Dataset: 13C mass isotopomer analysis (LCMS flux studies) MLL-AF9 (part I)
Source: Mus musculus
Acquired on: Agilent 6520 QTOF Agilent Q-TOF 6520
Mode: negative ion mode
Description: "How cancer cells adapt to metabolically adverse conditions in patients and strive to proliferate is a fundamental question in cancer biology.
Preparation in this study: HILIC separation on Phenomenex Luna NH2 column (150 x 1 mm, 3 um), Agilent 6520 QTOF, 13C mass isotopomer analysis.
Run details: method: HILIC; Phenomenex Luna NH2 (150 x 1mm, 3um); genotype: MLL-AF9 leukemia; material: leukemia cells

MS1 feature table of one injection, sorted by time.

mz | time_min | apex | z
778.017 | 13.24 | 1.8e3 | -
543.068 | 13.24 | 1.5e3 | -
562.035 | 13.24 | 1.3e3 | -
470.252 | 13.25 | 1.8e3 | 1
376.123 | 13.25 | 1.5e3 | -
576.027 | 13.27 | 5.5e3 | -
797.546 | 13.27 | 1.6e3 | -
495.064 | 13.27 | 1.5e3 | -
605.013 | 13.27 | 1.3e3 | -
603.017 | 13.30 | 1.8e3 | -
329.089 | 13.30 | 1.5e3 | -
326.036 | 13.32 | 1.4e3 | -
217.006 | 13.34 | 1.2e3 | -
271.102 | 13.35 | 4.1e3 | -
399.051 | 13.37 | 2.4e3 | -
197.807 | 13.37 | 2.2e3 | -
389.123 | 13.39 | 1.6e3 | -
195.034 | 13.39 | 1.5e3 | -
276.048 | 13.39 | 1.5e3 | -
918.331 | 13.39 | 1.3e3 | 1
579.078 | 13.39 | 1.3e3 | -
288.068 | 13.40 | 1.3e3 | -
521.108 | 13.42 | 5.5e3 | 1
249.031 | 13.42 | 5.4e3 | -
472.249 | 13.44 | 1.4e3 | -
261.055 | 13.47 | 1.6e3 | -
389.118 | 13.49 | 1.7e3 | -
316.061 | 13.49 | 1.4e3 | -
694.896 | 13.50 | 2.5e3 | 2
388.131 | 13.50 | 2.5e3 | -
274.051 | 13.52 | 2.9e3 | -
637.221 | 13.52 | 2.1e3 | -
933.447 | 13.52 | 2.0e3 | -
317.094 | 13.52 | 1.4e3 | -
422.109 | 13.52 | 1.3e3 | -
290.068 | 13.52 | 1.3e3 | -
712.881 | 13.54 | 1.3e3 | 2
465.147 | 13.55 | 2.0e3 | -
932.444 | 13.57 | 2.1e3 | 2
423.093 | 13.57 | 1.3e3 | -
390.130 | 13.57 | 1.3e3 | -
304.063 | 13.59 | 1.9e3 | -
174.954 | 13.60 | 2.9e3 | -
320.091 | 13.60 | 1.9e3 | -
234.921 | 13.62 | 2.4e3 | -
173.956 | 13.62 | 1.2e3 | -
253.048 | 13.64 | 3.2e3 | -
331.099 | 13.64 | 2.4e3 | -
911.464 | 13.64 | 1.4e3 | 2
331.918 | 13.64 | 1.4e3 | -
933.947 | 13.64 | 1.3e3 | -
520.111 | 13.65 | 4.1e3 | -
502.252 | 13.65 | 1.2e3 | -
345.089 | 13.67 | 4.1e3 | -
1086.029 | 13.67 | 3.6e3 | 2
314.905 | 13.67 | 2.2e3 | -
330.080 | 13.67 | 1.8e3 | -
431.177 | 13.67 | 1.3e3 | -
529.286 | 13.67 | 1.3e3 | -
259.920 | 13.69 | 2.8e3 | -
501.262 | 13.69 | 1.6e3 | -
445.131 | 13.69 | 1.4e3 | -
444.232 | 13.69 | 1.3e3 | -
513.292 | 13.69 | 1.3e3 | -
195.032 | 13.70 | 2.3e3 | -
389.124 | 13.70 | 1.8e3 | -
274.141 | 13.70 | 1.5e3 | -
160.841 | 13.72 | 2.3e3 | -
329.091 | 13.72 | 1.6e3 | -
486.247 | 13.72 | 1.3e3 | -
621.331 | 13.74 | 2.1e3 | 1
159.843 | 13.74 | 1.2e3 | -
595.316 | 13.75 | 2.2e3 | 1
313.908 | 13.75 | 1.4e3 | -
248.043 | 13.77 | 1.6e3 | -
311.910 | 13.77 | 1.3e3 | -
119.035 | 13.79 | 3.5e3 | -
336.897 | 13.79 | 3.0e3 | -
1087.538 | 13.79 | 2.3e3 | -
487.278 | 13.79 | 2.2e3 | -
329.922 | 13.79 | 1.2e3 | -
343.091 | 13.80 | 6.0e3 | 1
312.907 | 13.80 | 4.5e3 | -
347.090 | 13.80 | 2.2e3 | 1
364.117 | 13.80 | 1.5e3 | -
873.439 | 13.80 | 1.4e3 | 2
288.067 | 13.82 | 1.3e3 | -
652.211 | 13.82 | 1.2e3 | -
195.810 | 13.84 | 1.8e3 | -
177.023 | 13.84 | 1.7e3 | -
209.933 | 13.84 | 1.4e3 | -
618.233 | 13.85 | 4.8e3 | 1
429.057 | 13.85 | 3.2e3 | -
274.051 | 13.85 | 2.9e3 | -
672.221 | 13.85 | 1.9e3 | -
389.119 | 13.85 | 1.7e3 | -
503.269 | 13.85 | 1.6e3 | -
770.531 | 13.85 | 1.4e3 | -
330.918 | 13.87 | 4.4e3 | -
515.278 | 13.87 | 1.6e3 | -
317.095 | 13.87 | 1.5e3 | -
529.281 | 13.87 | 1.4e3 | 1
286.911 | 13.89 | 4.3e3 | -
670.222 | 13.89 | 3.1e3 | -
162.838 | 13.89 | 2.0e3 | -
276.931 | 13.89 | 1.8e3 | -
517.268 | 13.89 | 1.2e3 | -
636.236 | 13.90 | 3.8e3 | -
257.924 | 13.90 | 3.4e3 | -
233.923 | 13.90 | 2.3e3 | -
214.913 | 13.90 | 1.4e3 | -
513.293 | 13.90 | 1.3e3 | -
196.902 | 13.90 | 1.2e3 | -
210.931 | 13.92 | 4.5e3 | -
617.238 | 13.92 | 3.4e3 | -
260.918 | 13.92 | 2.0e3 | -
332.915 | 13.92 | 2.0e3 | -
250.058 | 13.92 | 1.7e3 | -
489.273 | 13.92 | 1.5e3 | -
288.907 | 13.94 | 2.4e3 | -
435.252 | 13.94 | 1.8e3 | 1
261.054 | 13.94 | 1.6e3 | -
580.257 | 13.97 | 2.5e3 | -
1126.596 | 13.97 | 1.5e3 | 1
469.285 | 13.99 | 4.6e3 | -
371.242 | 13.99 | 1.8e3 | -
505.008 | 13.99 | 1.3e3 | -
239.032 | 14.00 | 5.7e3 | -
171.076 | 14.00 | 3.5e3 | -
467.033 | 14.00 | 2.3e3 | 1
124.008 | 14.00 | 1.2e3 | -
503.011 | 14.02 | 3.2e3 | -
119.034 | 14.02 | 3.2e3 | -
271.149 | 14.02 | 2.7e3 | -
263.004 | 14.02 | 1.2e3 | -
132.029 | 14.04 | 2.5e3 | -
980.476 | 14.07 | 1.6e3 | 1
228.061 | 14.07 | 1.3e3 | -
437.266 | 14.09 | 3.0e3 | -
473.239 | 14.09 | 1.6e3 | -
644.315 | 14.10 | 3.7e3 | 2
489.264 | 14.10 | 1.3e3 | -
488.267 | 14.10 | 1.2e3 | -
239.017 | 14.12 | 3.8e3 | -
78.959 | 14.12 | 3.2e3 | -
122.984 | 14.12 | 2.0e3 | -
727.278 | 14.12 | 1.6e3 | -
329.092 | 14.12 | 1.5e3 | -
120.013 | 14.12 | 1.5e3 | -
96.969 | 14.12 | 1.3e3 | -
217.005 | 14.12 | 1.3e3 | -
343.211 | 14.14 | 4.9e3 | 1
327.031 | 14.14 | 2.2e3 | -
630.300 | 14.14 | 2.1e3 | 2
246.019 | 14.14 | 1.7e3 | -
296.012 | 14.14 | 1.2e3 | -
389.124 | 14.14 | 1.2e3 | -
336.896 | 14.15 | 2.1e3 | -
271.159 | 14.15 | 1.9e3 | -
182.058 | 14.15 | 1.7e3 | -
495.306 | 14.15 | 1.5e3 | -
470.258 | 14.15 | 1.3e3 | -
401.091 | 14.15 | 1.2e3 | -
417.211 | 14.17 | 2.0e3 | -
515.272 | 14.17 | 1.3e3 | -
776.381 | 14.17 | 1.3e3 | -
423.287 | 14.19 | 5.9e3 | 1
930.408 | 14.19 | 2.4e3 | 1
329.193 | 14.19 | 2.4e3 | -
429.233 | 14.19 | 1.8e3 | -
501.267 | 14.19 | 1.5e3 | -
315.180 | 14.20 | 4.6e3 | -
320.091 | 14.20 | 3.5e3 | -
621.289 | 14.20 | 1.3e3 | 1
403.195 | 14.20 | 1.2e3 | -
491.726 | 14.22 | 5.9e3 | 2
913.387 | 14.22 | 3.4e3 | 1
859.371 | 14.22 | 3.4e3 | 1
526.348 | 14.22 | 2.3e3 | -
689.317 | 14.22 | 2.2e3 | 2
345.187 | 14.22 | 1.2e3 | -
486.249 | 14.22 | 1.2e3 | -
511.123 | 14.24 | 2.9e3 | -
358.196 | 14.24 | 2.3e3 | -
415.215 | 14.24 | 1.4e3 | -
730.368 | 14.24 | 1.3e3 | -
489.143 | 14.25 | 2.6e3 | -
603.281 | 14.25 | 1.8e3 | -
472.240 | 14.25 | 1.6e3 | -
301.167 | 14.25 | 1.5e3 | -
372.211 | 14.25 | 1.3e3 | -
411.685 | 14.25 | 1.3e3 | -
167.043 | 14.27 | 2.5e3 | -
594.194 | 14.27 | 2.2e3 | -
216.097 | 14.27 | 2.0e3 | -
255.080 | 14.27 | 1.8e3 | -
507.160 | 14.27 | 1.7e3 | -
432.185 | 14.27 | 1.4e3 | -
211.086 | 14.27 | 1.3e3 | -
131.044 | 14.27 | 1.3e3 | -
